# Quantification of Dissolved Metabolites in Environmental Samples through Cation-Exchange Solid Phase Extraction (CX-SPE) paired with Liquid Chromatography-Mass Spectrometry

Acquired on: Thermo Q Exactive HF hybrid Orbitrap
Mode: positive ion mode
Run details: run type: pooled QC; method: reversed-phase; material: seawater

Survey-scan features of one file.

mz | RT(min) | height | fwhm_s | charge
251.125 | 0.80 | 4.3e5 | 2 | -
268.086 | 0.80 | 2.6e5 | 3 | -
208.039 | 0.80 | 1.6e5 | 7 | -
174.087 | 0.80 | 1.5e5 | 2 | -
152.036 | 0.80 | 1.3e5 | 9 | -
131.930 | 0.80 | 1.2e5 | 9 | -
158.081 | 0.80 | 8.5e4 | 5 | -
101.079 | 0.80 | 8.0e4 | 3 | -
218.529 | 0.80 | 3.9e5 | 3 | -
413.035 | 0.80 | 3.2e5 | 3 | -
395.024 | 0.80 | 3.1e5 | 3 | -
330.059 | 0.80 | 2.4e5 | 9 | -
130.967 | 0.80 | 2.3e5 | 9 | -
397.020 | 0.80 | 1.9e5 | 3 | -
285.996 | 0.80 | 1.5e5 | 3 | -
415.031 | 0.80 | 1.5e5 | 4 | -
100.025 | 0.80 | 1.3e5 | 172 | -
423.019 | 0.81 | 3.5e5 | 4 | -
148.977 | 0.81 | 3.0e5 | 9 | -
146.081 | 0.81 | 2.8e5 | 5 | -
232.526 | 0.81 | 2.2e5 | 3 | -
153.074 | 0.81 | 1.6e5 | 2 | -
365.035 | 0.81 | 1.3e5 | 2 | -
493.122 | 0.81 | 1.2e5 | 5 | -
171.055 | 0.81 | 9.5e4 | 10 | -
229.072 | 0.81 | 9.2e4 | 7 | -
184.540 | 0.81 | 9.1e4 | 7 | -
409.013 | 0.81 | 8.9e4 | 3 | -
229.043 | 0.81 | 7.5e4 | 3 | -
221.059 | 0.81 | 7.3e4 | 4 | -
188.062 | 0.81 | 6.2e5 | 8 | -
130.050 | 0.81 | 6.1e5 | 3 | -
225.523 | 0.81 | 4.7e5 | 4 | -
216.518 | 0.81 | 3.5e5 | 4 | -
100.040 | 0.81 | 2.1e5 | 7 | -
163.133 | 0.81 | 1.9e5 | 48 | -
125.043 | 0.81 | 1.4e5 | 5 | -
176.001 | 0.81 | 1.3e5 | 2 | -
126.990 | 0.81 | 1.3e5 | 7 | -
155.993 | 0.81 | 1.2e5 | 4 | -
441.030 | 0.81 | 1.1e5 | 2 | -
224.504 | 0.81 | 1.1e5 | 5 | -
103.087 | 0.81 | 1.1e5 | 3 | -
442.952 | 0.81 | 9.4e4 | 3 | -
406.975 | 0.81 | 9.3e4 | 2 | -
104.031 | 0.81 | 7.9e4 | 5 | -
171.077 | 0.81 | 6.4e4 | 2 | -
199.988 | 0.82 | 4.1e5 | 6 | -
171.993 | 0.82 | 3.7e5 | 8 | -
432.029 | 0.82 | 3.4e5 | 4 | -
705.104 | 0.82 | 2.0e5 | 2 | -
122.547 | 0.82 | 1.6e5 | 7 | -
139.982 | 0.82 | 1.5e5 | 7 | -
188.128 | 0.82 | 1.1e5 | 4 | -
162.007 | 0.82 | 1.0e5 | 7 | -
437.008 | 0.82 | 8.9e4 | 3 | -
156.991 | 0.82 | 8.7e4 | 6 | -
198.037 | 0.82 | 8.3e4 | 2 | -
473.005 | 0.82 | 8.0e4 | 4 | -
158.045 | 0.82 | 7.6e4 | 2 | -
246.091 | 0.82 | 4.2e5 | 5 | -
99.532 | 0.82 | 1.6e5 | 8 | -
174.953 | 0.82 | 1.5e5 | 8 | -
185.023 | 0.82 | 1.4e5 | 7 | -
316.100 | 0.82 | 1.3e5 | 5 | -
186.185 | 0.82 | 1.2e5 | 13 | -
152.118 | 0.82 | 9.0e4 | 2 | -
181.034 | 0.82 | 6.6e4 | 4 | -
139.018 | 0.83 | 6.3e5 | 7 | -
294.118 | 0.83 | 3.4e5 | 3 | -
155.082 | 0.83 | 2.5e5 | 4 | -
266.042 | 0.83 | 2.3e5 | 5 | -
169.977 | 0.83 | 1.7e5 | 6 | -
273.127 | 0.83 | 1.2e5 | 6 | -
172.153 | 0.83 | 1.0e5 | 6 | -
109.023 | 0.83 | 9.9e4 | 6 | -
128.951 | 0.83 | 4.4e5 | 8 | -
164.062 | 0.83 | 1.3e5 | 2 | -
188.563 | 0.83 | 1.1e5 | 7 | -
158.118 | 0.83 | 9.1e4 | 6 | -
114.967 | 0.83 | 7.5e4 | 4 | -
149.023 | 0.84 | 4.1e5 | 13 | -
230.096 | 0.84 | 1.0e5 | 5 | -
294.000 | 0.84 | 8.7e4 | 6 | -
479.046 | 0.84 | 6.6e4 | 3 | -
240.026 | 0.84 | 6.5e4 | 2 | -
192.160 | 0.84 | 1.5e5 | 4 | -
111.985 | 0.84 | 1.0e5 | 7 | -
97.515 | 0.84 | 7.7e4 | 4 | -
129.052 | 0.85 | 5.8e5 | 7 | -
140.067 | 0.85 | 2.4e5 | 6 | -
107.071 | 0.85 | 1.7e5 | 6 | -
114.972 | 0.85 | 1.5e5 | 7 | -
180.073 | 0.85 | 1.1e5 | 6 | -
213.924 | 0.85 | 1.1e5 | 4 | -
214.253 | 0.85 | 9.4e4 | 4 | -
608.089 | 0.85 | 8.9e4 | 4 | -
183.988 | 0.85 | 8.6e4 | 6 | -
234.947 | 0.85 | 7.8e4 | 4 | -
153.949 | 0.85 | 7.3e4 | 3 | -
102.536 | 0.86 | 1.9e5 | 7 | -
149.940 | 0.86 | 1.9e5 | 10 | -
124.097 | 0.86 | 1.8e5 | 6 | -
115.964 | 0.86 | 1.5e5 | 8 | -
215.033 | 0.86 | 1.3e5 | 4 | -
110.522 | 0.86 | 1.1e5 | 2 | -
260.151 | 0.86 | 9.7e4 | 4 | -
155.994 | 0.86 | 7.5e4 | 3 | -
260.001 | 0.86 | 7.4e4 | 4 | -
287.997 | 0.86 | 7.2e4 | 4 | -
209.154 | 0.86 | 7.2e4 | 4 | -
125.096 | 0.86 | 6.8e4 | 4 | -
278.027 | 0.86 | 2.2e5 | 8 | -
218.975 | 0.86 | 2.0e5 | 7 | -
339.069 | 0.86 | 1.5e5 | 8 | -
180.990 | 0.86 | 1.0e5 | 6 | -
117.025 | 0.86 | 8.2e4 | 3 | -
493.034 | 0.86 | 7.8e4 | 3 | -
252.974 | 0.86 | 7.0e4 | 4 | -
91.028 | 0.86 | 6.4e4 | 2 | -
186.956 | 0.87 | 3.1e5 | 6 | -
98.091 | 0.87 | 1.9e5 | 2 | -
191.023 | 0.87 | 1.3e5 | 6 | -
255.056 | 0.87 | 1.1e5 | 4 | -
99.081 | 0.87 | 1.0e5 | 6 | -
99.014 | 0.87 | 7.2e4 | 2 | -
167.037 | 0.87 | 6.5e4 | 3 | -
199.127 | 0.87 | 1.7e5 | 3 | -
184.986 | 0.87 | 1.1e5 | 7 | -
561.917 | 0.87 | 8.7e4 | 4 | -
140.068 | 0.88 | 4.6e5 | 2 | -
164.062 | 0.88 | 4.5e5 | 3 | -
281.140 | 0.88 | 4.4e5 | 2 | -
216.096 | 0.88 | 4.1e5 | 42 | -
282.147 | 0.88 | 3.2e5 | 2 | -
370.056 | 0.88 | 1.9e5 | 2 | -
134.987 | 0.88 | 1.6e5 | 8 | -
120.981 | 0.88 | 1.4e5 | 7 | -
184.045 | 0.88 | 1.1e5 | 3 | -
195.959 | 0.88 | 8.8e4 | 6 | -
235.169 | 0.88 | 8.0e4 | 5 | -
284.002 | 0.88 | 7.7e4 | 3 | -
264.012 | 0.88 | 7.6e4 | 3 | -
116.972 | 0.88 | 7.4e4 | 4 | -
140.639 | 0.88 | 7.2e4 | 2 | -
141.510 | 0.88 | 6.5e4 | 3 | -
99.056 | 0.88 | 4.9e5 | 2 | -
126.092 | 0.88 | 1.7e5 | 4 | -
295.006 | 0.88 | 1.1e5 | 2 | -
310.979 | 0.88 | 8.6e4 | 2 | -
228.018 | 0.89 | 2.4e5 | 4 | -
356.011 | 0.89 | 2.1e5 | 2 | -
90.948 | 0.89 | 2.0e5 | 14 | -
289.097 | 0.89 | 1.2e5 | 2 | -
114.964 | 0.89 | 8.5e4 | 6 | -
180.984 | 0.89 | 8.5e4 | 3 | -
240.996 | 0.89 | 8.0e4 | 3 | -
118.050 | 0.89 | 7.8e4 | 3 | -
134.118 | 0.89 | 5.1e5 | 2 | -
209.024 | 0.89 | 4.6e5 | 2 | -
219.047 | 0.89 | 4.4e5 | 119 | 1
173.003 | 0.89 | 2.1e5 | 5 | -
205.002 | 0.89 | 2.1e5 | 3 | -
188.030 | 0.89 | 1.6e5 | 6 | -
214.987 | 0.89 | 1.4e5 | 3 | -
256.964 | 0.89 | 1.2e5 | 2 | -
226.053 | 0.89 | 1.0e5 | 11 | -
147.115 | 0.89 | 9.4e4 | 2 | -
212.041 | 0.89 | 9.0e4 | 3 | -
306.076 | 0.89 | 7.8e4 | 2 | -
200.023 | 0.90 | 6.3e5 | 3 | -
223.039 | 0.90 | 4.3e5 | 6 | -
186.991 | 0.90 | 4.1e5 | 2 | -
345.050 | 0.90 | 3.5e5 | 1 | -
135.023 | 0.90 | 3.3e5 | 2 | -
284.044 | 0.90 | 3.1e5 | 2 | -
202.964 | 0.90 | 2.5e5 | 2 | -
198.037 | 0.90 | 1.8e5 | 1 | -
184.046 | 0.90 | 1.7e5 | 2 | -
157.097 | 0.90 | 1.6e5 | 3 | -
145.097 | 0.90 | 1.5e5 | 1 | -
206.040 | 0.90 | 1.4e5 | 4 | -
158.039 | 0.90 | 1.3e5 | 6 | -
109.521 | 0.90 | 6.2e5 | 2 | -
288.066 | 0.90 | 6.1e5 | 2 | -
215.090 | 0.90 | 5.6e5 | 154 | -
142.526 | 0.90 | 4.9e5 | 1 | -
125.079 | 0.90 | 4.6e5 | 1 | -
143.118 | 0.90 | 3.7e5 | 2 | -
268.154 | 0.90 | 3.6e5 | 1 | -
239.011 | 0.90 | 3.5e5 | 3 | -
284.186 | 0.90 | 3.5e5 | 2 | -
122.013 | 0.90 | 3.0e5 | 1 | -
198.051 | 0.90 | 3.0e5 | 2 | -
158.045 | 0.90 | 2.8e5 | 1 | -
299.009 | 0.90 | 2.7e5 | 2 | -
168.066 | 0.90 | 2.6e5 | 2 | -
150.055 | 0.90 | 2.5e5 | 2 | -
170.081 | 0.90 | 2.4e5 | 2 | -
227.040 | 0.90 | 2.4e5 | 1 | -
